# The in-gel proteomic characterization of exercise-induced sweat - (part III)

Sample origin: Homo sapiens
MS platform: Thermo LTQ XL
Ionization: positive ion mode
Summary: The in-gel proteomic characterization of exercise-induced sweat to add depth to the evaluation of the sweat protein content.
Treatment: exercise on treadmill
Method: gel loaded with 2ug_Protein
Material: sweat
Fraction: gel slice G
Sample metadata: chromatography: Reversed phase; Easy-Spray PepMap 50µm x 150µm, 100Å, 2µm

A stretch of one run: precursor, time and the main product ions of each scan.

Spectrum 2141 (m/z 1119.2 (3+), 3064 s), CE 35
m=534.7 h=26
m=658.8 h=34
m=747.2 h=35
m=948.8 h=27
m=1003.9 h=47
m=1017.0 h=37
m=1040.5 h=39
m=1043.2 h=26
m=1082.8 h=53
m=1086.7 h=36
m=1097.9 h=80
m=1098.9 h=35
m=1101.3 h=59
m=1104.1 h=45
m=1106.5 h=26
m=1111.5 h=33
m=1199.9 h=23
m=1204.2 h=23
m=1231.1 h=59
m=1282.4 h=100
m=1343.9 h=37
m=1398.5 h=26
m=1414.4 h=72
m=1490.4 h=36
m=1564.0 h=32
m=1702.0 h=28
m=1843.8 h=28
m=1952.9 h=26

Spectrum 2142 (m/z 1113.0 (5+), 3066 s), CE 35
m=835.0 h=36
m=837.4 h=34
m=878.6 h=39
m=958.8 h=44
m=998.8 h=39
m=1038.3 h=35
m=1046.6 h=59
m=1053.6 h=73
m=1065.4 h=54
m=1090.5 h=48
m=1092.1 h=53
m=1171.7 h=37
m=1175.2 h=93
m=1180.0 h=37
m=1190.5 h=40
m=1196.6 h=94
m=1202.5 h=50
m=1220.8 h=100
m=1225.3 h=91
m=1246.3 h=46
m=1253.2 h=71
m=1266.3 h=45
m=1277.9 h=35
m=1282.2 h=94
m=1289.2 h=39
m=1337.9 h=52
m=1343.5 h=35
m=1437.9 h=83

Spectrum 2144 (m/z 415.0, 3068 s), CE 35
m=327.0 h=100
m=344.6 h=12
m=373.6 h=3
m=396.3 h=5
m=397.1 h=7
m=399.1 h=4

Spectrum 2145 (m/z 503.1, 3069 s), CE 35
m=221.1 h=5
m=265.0 h=4
m=281.1 h=100
m=298.6 h=8
m=341.0 h=9
m=367.1 h=3
m=389.2 h=5
m=415.1 h=30
m=418.2 h=4
m=443.5 h=5
m=462.0 h=2
m=467.0 h=2
m=483.2 h=3
m=484.3 h=9
m=485.2 h=19

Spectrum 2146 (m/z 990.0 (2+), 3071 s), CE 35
m=457.2 h=20
m=741.6 h=78
m=786.7 h=27
m=814.5 h=42
m=840.5 h=43
m=872.6 h=19
m=875.7 h=34
m=911.0 h=44
m=924.4 h=19
m=951.0 h=20
m=953.7 h=100
m=958.1 h=20
m=968.3 h=29
m=971.6 h=37
m=972.4 h=33
m=973.1 h=34
m=981.1 h=20
m=1009.7 h=29
m=1026.5 h=52
m=1060.4 h=29
m=1109.9 h=18
m=1139.6 h=26
m=1166.3 h=28
m=1183.3 h=21
m=1423.9 h=19
m=1522.7 h=63
m=1523.5 h=21
m=1685.6 h=25

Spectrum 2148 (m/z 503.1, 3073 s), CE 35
m=221.2 h=7
m=265.1 h=4
m=281.0 h=100
m=298.2 h=2
m=298.8 h=9
m=341.1 h=12
m=358.4 h=2
m=367.1 h=5
m=389.0 h=4
m=409.0 h=3
m=415.0 h=20
m=418.1 h=2
m=443.1 h=4
m=444.1 h=5
m=458.6 h=3
m=462.0 h=3
m=467.4 h=4
m=475.3 h=2
m=483.2 h=4
m=484.3 h=9
m=485.2 h=16
m=493.7 h=2

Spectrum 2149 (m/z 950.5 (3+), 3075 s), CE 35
m=616.5 h=19
m=622.9 h=85
m=637.5 h=28
m=746.6 h=24
m=803.0 h=20
m=836.4 h=18
m=846.8 h=18
m=855.5 h=38
m=890.7 h=17
m=896.3 h=31
m=898.3 h=17
m=900.7 h=19
m=914.2 h=18
m=920.7 h=18
m=928.2 h=30
m=930.9 h=24
m=932.1 h=53
m=933.1 h=41
m=968.3 h=40
m=997.6 h=34
m=1096.7 h=16
m=1201.3 h=24
m=1244.8 h=100
m=1266.6 h=53
m=1285.5 h=24
m=1357.7 h=18
m=1363.7 h=18
m=1604.8 h=41

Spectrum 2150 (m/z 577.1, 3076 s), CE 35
m=221.2 h=22
m=248.7 h=8
m=281.0 h=20
m=355.1 h=36
m=358.2 h=8
m=388.9 h=8
m=415.0 h=31
m=441.3 h=11
m=461.8 h=8
m=463.1 h=20
m=469.7 h=8
m=481.2 h=8
m=482.5 h=16
m=483.3 h=7
m=513.3 h=7
m=515.2 h=10
m=517.1 h=9
m=518.1 h=14
m=532.8 h=9
m=535.8 h=11
m=540.3 h=23
m=556.2 h=11
m=557.2 h=15
m=558.3 h=48
m=559.2 h=100
m=560.4 h=11
m=561.4 h=9
m=568.7 h=7

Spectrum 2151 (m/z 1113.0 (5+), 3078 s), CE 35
m=758.3 h=39
m=836.7 h=38
m=953.1 h=32
m=959.2 h=64
m=960.0 h=57
m=1053.7 h=33
m=1061.9 h=53
m=1075.5 h=44
m=1097.0 h=40
m=1143.4 h=32
m=1159.0 h=32
m=1166.6 h=34
m=1171.7 h=92
m=1172.9 h=43
m=1180.2 h=57
m=1202.2 h=69
m=1224.6 h=100
m=1225.5 h=96
m=1282.0 h=85
m=1297.2 h=44
m=1325.1 h=50
m=1334.4 h=35
m=1343.8 h=45
m=1344.6 h=44
m=1399.2 h=36
m=1437.4 h=34
m=1438.6 h=34
m=1525.6 h=38

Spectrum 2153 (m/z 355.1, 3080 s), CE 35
m=267.0 h=100
m=284.9 h=17
m=337.2 h=2
m=339.1 h=3

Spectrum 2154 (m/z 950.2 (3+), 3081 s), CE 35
m=524.3 h=9
m=616.4 h=10
m=623.1 h=34
m=637.4 h=31
m=679.6 h=8
m=746.4 h=17
m=803.0 h=18
m=803.6 h=12
m=855.3 h=14
m=928.3 h=10
m=932.2 h=21
m=932.9 h=9
m=968.6 h=37
m=975.6 h=11
m=997.7 h=17
m=998.5 h=6
m=1054.2 h=7
m=1109.5 h=6
m=1117.4 h=15
m=1244.9 h=100
m=1266.9 h=37
m=1295.5 h=7
m=1351.8 h=12
m=1357.6 h=32
m=1358.3 h=7
m=1491.5 h=8
m=1587.0 h=7
m=1604.8 h=27

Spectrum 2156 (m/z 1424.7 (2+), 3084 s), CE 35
m=527.4 h=9
m=724.4 h=14
m=855.6 h=16
m=914.7 h=11
m=950.6 h=33
m=951.6 h=14
m=968.3 h=31
m=1138.0 h=9
m=1191.7 h=12
m=1244.8 h=79
m=1245.7 h=28
m=1311.5 h=17
m=1317.4 h=11
m=1357.7 h=30
m=1396.7 h=20
m=1406.7 h=12
m=1407.6 h=12
m=1475.9 h=9
m=1575.8 h=87
m=1582.2 h=13
m=1604.6 h=16
m=1605.6 h=32
m=1713.1 h=14
m=1734.6 h=21
m=1751.6 h=12
m=1881.0 h=100
m=1882.2 h=16
m=1994.2 h=20
